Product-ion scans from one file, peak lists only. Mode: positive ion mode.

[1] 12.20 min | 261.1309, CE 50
55.0533,63;55.9335,91;56.9640,1000;67.0534,55;79.0534,59
84.9591,416;91.0534,69;93.0567,334;93.0691,55;98.9858,58
102.9695,75;103.0058,60;106.0645,120;111.8912,87;116.0011,81
116.9964,55;121.0164,70;129.9019,134;130.9323,128;131.9738,133
134.0118,95;135.0072,54;147.9124,94;148.9428,80;149.9841,99
159.0323,59;165.9231,103;261.1308,158

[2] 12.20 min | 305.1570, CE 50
55.0542,104;56.9649,595;67.0543,142;79.0543,145;81.0699,158
84.9597,335;91.0543,329;93.0699,200;95.0855,110;98.9753,134
102.9702,102;103.0541,117;105.0699,124;116.9859,178;118.0650,97
120.0807,1000;130.0651,375;132.0807,299;134.9965,174;144.0807,119
147.0916,162;157.0760,159;158.0838,387;159.0917,375;169.0760,249
223.0277,565;241.0381,199;305.1569,585

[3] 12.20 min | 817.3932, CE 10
175.0321,18;558.2393,19;671.3239,67;817.3933,1000

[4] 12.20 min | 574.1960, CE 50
62.9805,31;175.0332,1000;374.1832,320;375.1866,34

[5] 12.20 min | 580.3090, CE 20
136.0871,6;164.0820,33;190.0298,10;235.1553,25;263.1503,184
264.1537,11;378.1772,53;449.2142,70;450.2173,7;562.2987,19
580.3084,1000

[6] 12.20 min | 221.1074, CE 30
196.0759,16;221.1074,1000

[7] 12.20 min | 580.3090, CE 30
71.0858,31;110.0715,97;136.0871,287;164.0820,1000;165.0854,36
203.1389,35;215.1028,31;235.1555,430;263.1504,862;264.1541,67
378.1772,367;379.1803,35;421.2195,35;449.2142,210;467.2242,34
580.3088,323

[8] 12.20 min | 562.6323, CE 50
70.0654,214;72.0811,607;84.0447,324;84.0811,1000;86.0967,97
101.0712,66;102.0552,237;112.0872,78;115.0868,82;116.0708,74
129.0660,91;129.1025,722;142.0976,79;158.0926,150;171.1128,70
175.1191,281;183.1130,122;195.1129,58;201.0872,126;240.0981,66
255.1089,266;257.1610,111;272.1356,104;274.1875,248;368.1931,75
385.2195,101;500.2460,286;501.2501,68

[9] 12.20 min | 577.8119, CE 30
70.0654,896;84.0810,40;86.0967,611;95.0858,39;110.0716,79
129.1024,43;141.1024,731;157.1337,61;167.0929,58;169.0974,1000
170.1008,57;173.1287,41;183.1494,471;185.1287,61;187.0714,41
195.0877,76;211.1443,290;239.1141,159;240.1175,37;264.1709,59
282.1813,391;283.1848,47;325.2233,53;353.2183,141;459.2674,50
542.2943,63;558.3357,304;559.3389,71

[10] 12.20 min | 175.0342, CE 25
56.9648,166;62.9817,340;70.0652,90;72.0808,448;74.9309,95
84.9597,138;87.0441,95;92.9002,144;92.9496,263;112.9762,166
113.9637,93;118.0651,225;119.0855,100;122.0192,228;125.0025,127
128.1069,192;128.1434,128;130.0651,283;130.1227,84;131.9742,135
132.0807,253;134.0125,86;146.0600,113;151.9368,285;153.0138,114
158.0600,97;169.0087,133;175.0342,1000

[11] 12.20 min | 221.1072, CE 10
220.0962,8;221.1073,1000

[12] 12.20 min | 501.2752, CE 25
60.0447,75;86.0967,1000;87.1001,48;88.0396,42;102.0553,36
116.0709,123;129.1025,47;132.1022,545;133.1055,34;143.0817,129
161.0923,223;169.0974,36;171.0766,39;189.0872,285;201.1236,117
212.0919,35;229.1185,57;247.1290,300;248.1327,30;284.1607,131

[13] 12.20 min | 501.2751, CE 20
60.0447,54;86.0967,1000;87.1000,50;116.0708,75;132.1021,781
133.1054,47;143.0817,104;161.0922,235;189.0871,369;201.1235,85
229.1184,66;247.1289,513;248.1325,53;284.1605,147;457.9116,33
495.2717,45;495.6059,35

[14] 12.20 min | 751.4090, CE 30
70.0655,76;86.0968,1000;116.0709,99;129.1026,239;132.1022,185
143.0818,120;161.0924,246;169.0974,128;171.0767,114;189.0873,468
201.1236,115;215.1394,75;240.1345,76;243.1342,90;245.0771,67
247.1291,182;282.1815,82;284.1607,412;302.1712,87;358.1611,97
371.1927,84;389.2033,79;411.2240,95;526.2504,77;657.3432,162
685.8617,90;717.3774,76;751.4086,185

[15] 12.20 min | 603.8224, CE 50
70.0629,461;84.0422,124;84.0786,310;86.0943,387;91.0521,76
101.0688,100;110.0692,260;119.0471,63;120.0788,70;129.1002,822
130.1034,40;136.0737,1000;137.0770,71;140.0798,51;155.0795,106
158.0905,42;168.0750,61;175.0323,175;175.1171,47;186.0855,48
200.1375,43;226.1534,88;239.1125,57;249.1583,129;253.0914,55
255.1436,120;272.1701,42;383.1914,64

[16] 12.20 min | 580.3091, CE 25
110.0715,32;136.0871,65;164.0820,325;203.1391,27;235.1554,205
263.1503,718;264.1540,55;378.1772,242;421.2194,24;449.2142,226
450.2168,29;467.2246,25;562.2989,52;580.3086,1000

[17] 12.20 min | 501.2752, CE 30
60.0447,80;70.0654,46;86.0967,1000;87.1001,49;88.0396,48
98.0603,38;102.0552,45;116.0708,165;129.1024,84;132.1021,390
143.0817,130;161.0923,197;169.0973,58;171.0766,46;187.1443,48
189.0872,216;201.1236,122;212.0919,39;229.1185,40;247.1290,169
284.1607,98

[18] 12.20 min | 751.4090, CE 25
86.0968,184;129.1025,46;132.1022,47;161.0923,55;189.0873,127
247.1290,59;284.1607,146;302.1712,35;358.1610,40;371.1927,27
376.1716,34;389.2032,35;500.2351,38;600.8270,40;628.3480,69
628.8495,41;657.3436,101;657.8702,29;658.3466,31;685.8615,135
686.3627,91;686.8639,28;694.8668,38;695.3678,24;717.3775,42
742.4036,49;742.9045,34;751.4087,1000

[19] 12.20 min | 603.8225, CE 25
86.0943,75;101.0688,122;129.1003,80;136.0737,371;175.0323,61
226.1533,95;249.1582,578;250.1615,71;277.1533,228;405.2119,59
471.8959,196;472.2304,115;472.5641,49;530.2816,50;530.5308,86
530.7805,57;534.7847,60;535.0353,69;535.0776,52;563.0568,53
563.3071,68;583.6490,55;593.3056,52;599.3193,203;599.5693,291
599.8196,236;600.0699,92;603.8220,1000

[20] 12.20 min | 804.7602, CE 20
175.0312,62;691.3945,14;691.8947,9;713.0447,14;798.7550,18
799.0893,21;799.4249,14;804.7600,1000

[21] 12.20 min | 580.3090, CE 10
190.0298,9;580.3086,1000

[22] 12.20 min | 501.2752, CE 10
86.0966,125;132.1021,204;133.1054,12;161.0923,18;189.0871,70
247.1290,162;248.1326,16;284.1606,13;376.1718,9;423.2399,11
457.9110,28;458.2452,10;495.2717,175;495.6059,146;495.9401,62
496.2740,17;501.2751,1000

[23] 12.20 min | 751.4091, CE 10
751.4087,1000

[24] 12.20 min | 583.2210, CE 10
407.1888,13;583.2204,1000

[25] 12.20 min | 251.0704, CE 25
56.9639,309;97.9907,156;116.0013,123;143.0375,68;146.9778,75
148.9753,52;153.9857,73;155.9831,170;161.0481,354;162.9910,139
166.0039,51;168.0014,128;175.0092,363;177.0067,573;179.0587,99
184.0146,791;186.0124,58;187.0275,63;193.0202,45;196.0328,262
203.9381,51;204.9574,42;205.0382,1000;209.9519,161;210.9503,36
214.0435,40;223.0488,86;226.9542,52

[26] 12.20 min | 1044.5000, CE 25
70.0655,113;80.9482,77;110.0717,439;136.0758,107;141.1026,54
169.0975,127;223.1556,260;233.1288,180;251.1505,882;261.1239,214
304.1771,936;322.1876,728;332.1091,116;332.1602,113;348.1553,160
419.1927,69;463.1784,260;516.2089,53;534.2184,166;582.3039,106
592.2251,246;663.2617,90;705.3076,62;723.3191,1000;724.3225,123
794.3566,390;795.3605,55;1044.4987,89

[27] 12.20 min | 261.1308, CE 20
219.8977,9;237.9084,33;255.9190,6;261.1308,1000

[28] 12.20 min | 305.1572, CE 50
55.0529,93;55.9331,121;56.9636,643;57.0686,97;67.0531,125
79.0530,102;81.0686,109;84.9587,716;91.0530,106;93.0689,159
95.0843,88;102.9693,164;105.0686,83;116.0011,139;120.9796,97
130.9318,89;131.9733,82;134.0116,180;163.8847,213;164.9149,128
180.8874,162;181.8952,108;182.8382,185;182.9255,123;192.9102,274
210.9208,197;226.8932,124;305.1570,1000

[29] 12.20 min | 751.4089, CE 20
86.0967,14;189.0872,14;247.1288,6;284.1606,19;302.1707,6
358.1608,6;376.1719,8;389.2031,6;500.2349,7;600.8275,7
628.3481,21;628.8496,14;657.3434,26;657.8708,6;658.3461,7
685.8611,43;686.3632,23;686.8639,7;694.8675,6;717.3754,7
742.4033,16;742.9048,11;751.4085,1000

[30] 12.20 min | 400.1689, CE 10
352.2016,7;400.1689,1000

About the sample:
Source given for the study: Homo sapiens
Project: Recurrent unidentified spectra of human plasma (consensus spectra)
